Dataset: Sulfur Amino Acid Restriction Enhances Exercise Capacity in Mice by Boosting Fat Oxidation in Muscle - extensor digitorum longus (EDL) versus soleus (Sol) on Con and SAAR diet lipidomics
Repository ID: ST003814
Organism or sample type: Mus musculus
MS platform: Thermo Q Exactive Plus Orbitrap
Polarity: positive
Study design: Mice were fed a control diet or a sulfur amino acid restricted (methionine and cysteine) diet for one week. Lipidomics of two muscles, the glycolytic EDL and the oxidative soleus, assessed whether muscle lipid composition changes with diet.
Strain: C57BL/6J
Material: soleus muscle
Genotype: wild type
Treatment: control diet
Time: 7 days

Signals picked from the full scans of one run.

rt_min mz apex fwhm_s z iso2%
13.68 788.521 9.1e7 8 1 14
13.68 833.586 8.3e6 8 1 5
13.68 794.568 3.5e6 10 1 13
13.68 810.502 3.5e6 8 1 -
13.70 740.521 4.0e6 7 1 13
13.72 856.583 1.0e7 7 1 16
13.72 720.552 8.3e6 7 1 11
13.72 764.521 2.8e6 8 1 13
13.75 828.548 1.3e7 18 1 -
13.82 806.569 1.3e9 14 1 -
13.82 809.573 3.0e7 14 1 2
13.86 758.568 2.9e8 12 1 13
13.89 782.568 2.2e8 11 1 -
13.89 785.577 5.1e6 7 1 -
13.96 983.873 1.8e7 12 1 23
13.96 804.552 3.0e6 11 1 -
13.98 746.568 7.0e6 11 1 13
14.00 832.583 2.7e8 10 1 16
14.00 854.565 4.6e6 8 1 -
14.00 814.535 2.6e6 10 1 13
14.02 784.583 1.3e8 17 1 12
14.05 808.582 2.2e8 12 1 13
14.05 830.566 3.3e6 12 1 -
14.09 764.521 1.8e8 11 1 13
14.09 731.605 5.5e7 11 1 11
14.09 786.503 3.0e6 12 1 11
14.09 713.654 2.9e6 11 1 12
14.12 740.521 1.2e7 10 1 10
14.12 716.521 9.3e6 11 1 11
14.12 641.302 6.1e6 8 1 5
14.14 454.107 4.6e6 11 1 65
14.16 772.526 8.8e6 10 1 13
14.19 734.569 3.2e8 11 1 12
14.19 756.550 5.1e6 10 1 -
14.25 790.541 1.6e8 11 1 14
14.25 790.567 1.2e8 10 1 -
14.25 820.583 4.8e7 10 1 15
14.25 535.435 1.2e7 8 1 7
14.25 858.598 6.7e6 10 1 17
14.25 812.517 2.8e6 11 1 11
14.28 742.537 9.5e6 11 1 12
14.28 772.583 8.4e6 11 1 12
14.30 767.540 8.3e6 8 1 5
14.32 766.571 1.5e7 10 1 11
14.32 742.573 1.0e7 10 1 -
14.32 796.582 7.5e6 11 1 14
14.32 840.551 2.6e6 10 1 29
14.35 792.586 4.0e7 19 - -
14.35 794.594 4.7e6 14 1 -
14.39 760.585 5.7e8 12 1 12
14.42 782.565 1.3e7 12 1 -
14.42 744.591 4.0e6 11 1 13
14.46 816.588 1.0e7 11 1 -
14.46 768.587 5.4e6 12 1 12
14.49 793.591 1.8e7 18 - -
14.49 778.536 1.8e7 11 1 12
14.49 822.599 3.2e6 12 1 16
14.49 816.552 2.7e6 11 1 18
14.51 818.604 7.7e6 10 1 14
14.51 519.440 5.6e6 10 1 7
14.53 748.527 1.6e8 10 1 13
14.53 745.622 3.1e6 11 1 11
14.56 660.307 1.1e8 7 1 4
14.56 418.367 5.6e7 8 1 4
14.56 701.618 3.3e7 12 1 12
14.56 682.289 2.0e7 7 1 4
14.56 685.623 1.5e7 11 1 11
14.56 391.283 6.3e6 10 1 2
14.56 681.649 5.6e6 42 1 11
14.56 338.341 5.1e6 10 1 3
14.56 770.507 3.9e6 10 1 9
14.56 665.654 2.7e6 15 1 12
14.58 677.333 3.7e7 7 1 4
14.58 724.526 2.5e7 7 1 10
14.58 794.604 1.3e7 6 1 12
14.58 700.526 5.0e6 8 1 11
14.58 720.364 4.7e6 7 1 7
14.58 860.614 3.2e6 8 1 16
14.60 718.537 9.1e6 7 1 8
14.60 748.582 3.6e6 11 1 13
14.62 856.579 1.4e7 15 1 16
14.67 834.601 1.1e9 12 1 16
14.69 774.542 2.1e7 14 1 11
14.69 838.607 4.7e6 12 1 -
14.69 718.573 3.9e6 12 1 -
14.74 786.600 2.3e8 12 1 13
14.76 810.600 2.3e8 11 1 15
14.79 751.545 8.1e6 10 - -
14.79 720.589 4.5e6 11 1 13
14.79 726.542 3.0e6 10 1 7
14.83 860.614 1.1e7 11 1 -
14.83 774.600 6.5e6 11 1 12
14.83 752.558 3.5e6 8 1 15
14.88 744.588 3.3e6 11 1 -
14.90 837.616 7.1e7 11 - -
14.90 814.534 3.4e6 21 - -
14.92 792.554 4.8e8 12 1 14
14.92 746.605 1.9e7 12 1 11
14.92 607.390 4.4e6 10 1 12
14.92 651.533 3.5e6 12 1 12
14.92 610.183 2.6e6 10 1 33
14.95 759.636 2.5e7 11 1 12
14.95 463.331 7.9e6 11 1 5
14.99 768.553 6.0e7 12 1 12
14.99 744.553 1.9e7 12 1 13
15.02 669.333 1.6e7 10 1 3
15.04 812.614 8.4e7 10 1 15
15.04 818.568 5.0e6 11 1 -
15.06 762.600 7.3e7 10 1 12
15.06 537.535 5.5e6 11 1 8
15.06 796.619 2.7e6 11 1 16
15.11 848.614 4.7e7 11 1 15
15.11 818.604 1.1e7 10 1 -
15.11 582.508 3.7e6 12 1 8
15.11 774.316 3.4e6 10 1 7
15.11 960.748 2.7e6 15 1 -
15.13 702.542 1.6e7 10 1 6
15.13 800.614 8.9e6 10 1 12
15.13 824.615 6.2e6 11 1 13
15.13 858.596 2.9e6 11 1 13
15.18 563.466 1.6e7 10 1 9
15.18 785.653 7.0e6 19 1 12
15.20 820.620 7.5e6 13 1 -
15.22 788.616 2.4e8 13 1 14
15.22 862.630 1.9e7 13 1 16
15.25 770.569 8.0e6 10 1 11
15.25 720.553 3.8e6 8 1 9
15.25 772.621 2.6e6 13 1 10
15.27 728.558 1.1e7 17 1 10
15.29 811.667 4.1e7 11 1 14
15.29 806.567 2.0e7 11 1 13
15.34 776.558 7.9e7 11 1 -
15.34 794.567 3.6e7 11 1 13
15.36 838.630 4.0e7 11 1 15
15.36 608.524 1.1e7 11 1 7
15.36 773.653 1.0e7 10 1 11
15.36 547.471 9.2e6 8 1 8
15.36 564.498 5.0e6 8 1 8
15.39 831.694 3.2e6 11 1 15
15.41 753.561 8.0e6 10 1 3
15.41 936.749 7.3e6 14 1 -
15.43 701.618 4.4e7 39 1 -
15.43 746.569 1.5e7 10 1 11
15.43 685.623 1.5e7 40 1 12
15.43 799.667 1.1e7 17 1 15
15.43 983.873 4.2e6 50 1 27
15.43 665.654 2.8e6 39 - -
15.46 814.630 2.8e7 13 1 14
15.46 391.283 4.9e6 40 1 3
15.46 684.202 4.3e6 8 1 36
15.48 627.451 3.0e6 10 1 9
15.50 566.550 1.2e7 10 1 7
15.50 962.764 1.0e7 14 1 21
15.50 548.539 6.3e6 10 1 8
15.53 778.571 2.0e7 19 1 -
15.53 682.540 2.9e6 10 1 13
15.55 796.584 9.4e6 10 1 14
15.55 681.649 8.4e6 39 1 -
15.55 338.341 4.7e6 35 - -
15.55 788.722 4.6e6 13 1 16
15.55 800.722 2.8e6 11 1 -
15.55 772.728 2.7e6 14 1 -
15.57 748.621 4.0e6 10 1 -
15.60 634.540 1.8e7 7 1 10
15.60 802.630 6.2e6 10 1 13
15.62 780.585 3.7e6 13 1 13
15.64 762.557 2.1e7 21 1 -
15.64 685.433 1.0e7 17 1 13
15.64 584.524 5.8e6 11 1 12
15.67 820.583 5.9e6 10 1 32
15.67 662.903 2.8e6 7 - -
15.69 663.454 1.5e9 14 1 11
15.69 764.572 2.3e8 17 1 15
15.69 327.077 1.0e8 11 1 2
15.69 383.139 7.8e7 11 1 2
15.69 723.510 2.4e7 14 1 12
15.69 708.510 1.7e7 19 1 12
15.69 745.506 1.2e7 19 1 14
15.69 251.046 1.0e7 11 1 -
15.71 750.557 3.5e8 18 1 14
15.71 680.478 2.5e8 14 1 11
15.71 495.265 9.7e7 11 1 5
15.71 439.202 9.4e7 11 1 4
15.71 736.542 6.8e7 18 1 13
15.71 780.567 4.5e7 18 1 14
15.71 551.328 3.8e7 11 1 8
15.71 607.390 3.2e7 11 1 8
15.71 759.521 1.6e7 22 1 -
15.71 752.538 8.9e6 17 1 13
15.71 723.599 8.3e6 11 1 16
15.71 778.588 7.6e6 13 1 -
15.73 787.667 1.1e8 11 1 13
15.73 721.505 1.5e7 17 1 -
15.73 773.536 6.0e6 22 1 18
15.73 722.526 4.5e6 18 - -
15.73 848.666 3.9e6 18 1 19
15.73 662.912 3.0e6 10 1 -
15.73 809.649 2.7e6 11 1 -
15.80 813.683 2.3e8 10 1 14
15.83 835.664 6.4e6 14 1 14
15.83 800.659 4.9e6 10 1 15
15.83 790.630 4.7e6 10 1 10
15.87 697.364 2.0e7 14 1 5
15.87 730.573 1.5e7 11 1 8
15.87 658.541 1.1e7 10 1 7
15.92 565.566 6.4e6 13 1 6
15.94 610.540 4.3e7 11 1 8
15.94 816.646 1.3e7 11 1 13
15.94 615.495 3.5e6 10 1 8
15.94 634.540 3.0e6 10 1 9
15.94 575.503 2.7e6 13 1 9
15.94 313.273 2.6e6 10 1 -
15.97 780.588 5.2e6 11 1 22
15.97 758.220 3.4e6 8 1 51
16.01 684.555 7.2e6 8 1 12
16.04 784.664 2.6e6 10 1 16
16.06 804.589 7.8e6 11 1 -
16.06 660.556 4.8e6 10 1 9
16.06 816.702 3.5e6 10 1 -
16.08 636.556 4.3e7 10 1 10
16.08 810.680 5.2e6 11 1 14
16.08 641.511 3.2e6 10 1 10
16.11 801.684 6.7e7 10 1 14
16.11 823.665 3.6e6 11 1 11
16.11 774.600 3.0e6 11 1 13
16.25 686.654 6.7e6 13 1 12
16.25 669.628 5.8e6 13 1 12
16.25 756.733 5.5e6 13 1 15
16.27 586.540 1.8e7 11 1 8
16.29 967.879 5.7e6 13 1 25
16.29 551.503 5.6e6 11 1 7
16.36 313.273 4.9e6 17 1 -
16.39 612.556 5.6e7 10 1 9
16.39 577.519 5.2e6 13 1 8
16.39 617.511 4.5e6 10 1 -
16.39 339.289 3.9e6 18 1 -
16.41 391.283 5.0e6 214 1 3
16.43 626.535 1.2e7 10 1 9
16.43 837.680 5.7e6 13 1 12
16.46 815.699 9.9e7 10 1 15
16.50 828.691 1.4e7 10 1 15
16.50 810.681 2.7e6 10 1 -
16.53 646.613 3.5e6 10 1 -
16.53 850.673 3.1e6 11 1 16
16.55 638.571 3.2e7 11 1 10
16.57 725.396 5.1e7 10 1 5
16.57 686.571 8.0e6 10 1 9
16.60 593.597 5.3e6 10 1 7
16.62 652.551 2.7e7 11 1 10
16.64 662.571 2.5e7 10 1 11
16.67 508.545 2.6e6 8 1 -
16.69 812.697 1.0e7 10 1 14
16.69 834.678 3.1e6 10 1 13
16.69 844.678 2.8e6 13 1 22
16.71 967.879 1.1e7 13 1 23
16.76 773.731 3.1e6 184 - -
16.76 906.259 2.6e6 8 1 63
16.76 894.739 2.5e6 17 1 -
16.78 829.715 4.2e6 13 1 9
16.81 678.566 2.4e7 11 1 11
16.81 685.209 3.3e6 11 1 62
16.88 664.587 3.4e6 15 1 -
16.92 622.613 9.5e6 10 1 10
16.92 920.754 4.4e6 22 1 -
16.92 604.602 3.6e6 10 1 9
16.95 614.571 5.8e6 10 1 10
16.97 648.628 1.8e7 11 1 11
16.97 628.550 1.3e7 10 1 9
16.97 850.712 6.2e6 14 1 -
16.97 630.617 5.5e6 10 1 10
16.97 766.654 3.0e6 13 1 12
16.99 579.534 2.8e6 10 1 -
17.02 704.581 1.4e7 11 1 12
17.02 900.728 4.5e6 14 1 -
17.06 640.587 5.4e6 10 1 8
17.09 946.769 3.5e6 22 1 -
17.11 654.566 8.0e7 10 1 10
17.11 876.728 1.8e7 14 1 -
17.11 724.644 6.0e6 10 1 12
17.11 736.644 2.9e6 21 1 -
17.11 792.670 2.6e6 13 1 15
17.18 926.743 5.7e6 14 1 -
17.23 753.427 4.7e7 10 1 6
17.23 636.628 7.4e6 10 1 8
17.23 728.581 3.5e6 8 1 -
17.30 680.582 1.0e8 11 1 12
17.30 902.743 2.7e7 17 1 -
17.30 922.770 4.2e6 20 1 19
17.32 750.660 7.3e6 11 1 13
17.32 872.709 5.0e6 13 1 25
17.32 762.659 3.6e6 15 1 -
17.37 852.728 8.2e6 15 1 17
17.39 668.582 4.4e6 10 1 10
17.39 846.660 3.6e6 13 1 24
17.41 948.785 4.4e6 20 1 19
17.44 706.597 5.2e7 11 1 12
17.44 776.675 5.4e6 10 1 13
17.44 886.748 3.0e6 22 1 -
17.46 928.759 3.5e7 14 1 -
17.51 878.744 4.3e7 13 1 -
17.51 836.733 3.2e6 26 1 -
17.53 650.644 1.4e7 10 1 10
17.53 632.633 4.3e6 10 1 8
17.55 732.613 1.0e7 11 1 12
17.55 694.597 1.0e7 10 1 11
17.58 679.430 4.8e7 8 1 10
17.58 766.534 5.6e6 8 1 14
17.58 642.602 2.9e6 10 1 -
17.60 656.582 4.5e7 10 1 10
17.60 726.659 5.5e6 10 1 13
17.60 912.764 2.9e6 19 1 -
17.62 904.759 8.1e7 14 1 -
17.62 974.837 2.8e6 13 1 -
17.62 648.607 2.6e6 8 1 12
17.65 909.714 3.8e6 14 1 -
17.67 720.612 5.1e6 10 1 12
17.69 738.660 4.2e6 13 1 -
17.71 682.597 1.3e8 10 1 11
17.71 752.675 1.5e7 10 1 13
17.71 838.748 6.6e6 19 1 -
17.71 766.691 5.4e6 10 1 15
17.71 764.675 4.8e6 17 1 -
17.71 854.745 3.7e6 13 1 -
17.74 889.767 4.4e6 22 - -
17.74 884.733 3.1e6 17 1 -
17.76 930.775 7.2e7 13 1 -
17.76 935.729 4.0e6 13 1 -
17.81 781.458 3.8e7 11 1 6
17.81 744.592 1.3e7 10 1 13
17.81 727.565 2.8e6 10 1 15
17.83 708.612 9.6e7 11 1 12
17.83 778.691 9.8e6 11 1 15
17.83 792.706 3.9e6 10 1 15
17.83 790.690 3.0e6 13 1 -
17.85 864.764 9.8e6 22 1 -
17.88 880.759 2.9e7 14 1 18
17.88 914.780 6.1e6 17 1 -
17.90 910.748 3.4e6 14 1 -
17.92 734.628 3.3e7 10 1 12
17.92 890.780 8.9e6 28 1 -
17.92 804.706 3.1e6 10 1 13
17.95 696.613 7.2e6 10 1 10
17.97 906.775 7.3e7 13 1 21
17.97 860.733 5.0e6 19 1 -
17.97 911.730 3.3e6 13 1 -
18.06 932.790 6.9e7 13 1 23
18.06 760.644 5.8e6 13 1 13
18.06 722.628 5.0e6 11 1 12
18.06 937.745 3.1e6 14 1 -
18.09 685.621 2.4e7 25 - -
18.09 840.764 3.4e6 17 1 18
18.11 684.613 2.8e7 10 - -
18.11 886.749 8.7e6 18 1 -
18.11 754.691 3.2e6 10 1 15
18.11 883.779 2.8e6 13 1 -
18.16 866.780 1.1e7 11 1 15
18.16 916.795 6.5e6 22 1 -
18.18 710.628 8.0e7 10 1 12
18.18 780.706 9.7e6 10 1 14
18.20 912.764 8.2e6 17 1 -
18.20 772.728 5.9e6 187 - -
18.20 786.659 4.1e6 14 1 14
18.20 794.722 3.8e6 8 1 17
18.20 786.744 3.6e6 174 - -
18.23 892.795 8.5e6 15 1 -
18.23 909.794 7.3e6 14 1 7
18.23 800.723 5.0e6 190 1 -
18.23 792.706 3.6e6 11 1 -
18.25 647.459 3.4e8 10 1 11
18.25 699.547 5.1e6 10 1 -
18.27 736.644 4.6e7 11 1 13
18.29 806.722 3.9e6 11 1 15
18.32 862.748 6.8e6 26 1 -
18.34 809.489 2.6e7 11 1 8
18.34 918.811 3.7e6 22 1 -
18.36 935.809 6.8e6 18 1 9
18.41 762.660 2.8e7 13 1 13
18.43 888.764 1.2e7 22 1 -
18.46 812.674 3.1e6 13 1 -
18.46 960.822 2.9e6 11 1 -
18.48 338.341 8.0e6 191 - -
18.48 358.200 3.0e6 128 1 -
18.50 788.676 3.0e7 10 1 15
18.50 828.649 7.5e6 7 1 17
18.50 750.660 4.0e6 13 1 -
18.53 914.779 9.3e6 18 1 -
18.53 712.644 9.3e6 10 1 11
18.55 776.675 4.4e6 14 1 -
18.55 894.811 2.8e6 17 1 18
18.60 738.660 3.2e7 11 1 14
18.62 812.655 5.3e8 10 1 18
18.62 795.628 7.2e7 10 1 19
18.62 882.732 4.1e7 10 1 20
18.62 817.607 1.3e7 10 1 19
18.62 896.747 1.1e7 10 1 22
18.62 840.684 8.8e6 10 1 22
18.62 877.680 5.2e6 10 1 17
18.62 853.680 2.6e6 10 1 69
18.64 868.716 1.2e7 10 1 21
18.64 894.732 8.9e6 10 1 -
